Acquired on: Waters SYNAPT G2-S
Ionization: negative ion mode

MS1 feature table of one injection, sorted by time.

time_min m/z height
8.40 667.308 8.6e2
8.40 213.149 6.5e2
8.40 750.581 5.8e2
8.40 727.188 5.1e2
8.40 871.551 5.0e2
8.40 816.546 3.8e2
8.42 453.223 1.3e3
8.42 567.347 8.1e2
8.42 586.313 7.8e2
8.42 877.574 6.5e2
8.42 796.226 5.9e2
8.42 626.219 5.8e2
8.42 797.367 5.8e2
8.42 555.319 5.8e2
8.42 568.529 5.6e2
8.42 819.492 3.8e2
8.45 663.288 1.7e3
8.45 526.257 8.2e2
8.45 870.537 6.8e2
8.45 529.254 6.2e2
8.45 652.454 5.2e2
8.45 734.549 4.8e2
8.45 819.518 4.0e2
8.47 492.345 1.4e3
8.47 372.311 1.3e3
8.47 661.255 1.1e3
8.47 755.260 1.0e3
8.47 784.509 5.5e2
8.48 852.568 1.7e3
8.48 505.256 1.6e3
8.48 728.239 1.0e3
8.48 890.461 9.8e2
8.48 160.935 9.4e2
8.48 361.201 8.9e2
8.48 639.276 6.8e2
8.48 820.462 6.1e2
8.48 955.548 5.9e2
8.48 632.355 5.2e2
8.48 493.291 5.2e2
8.48 883.526 4.9e2
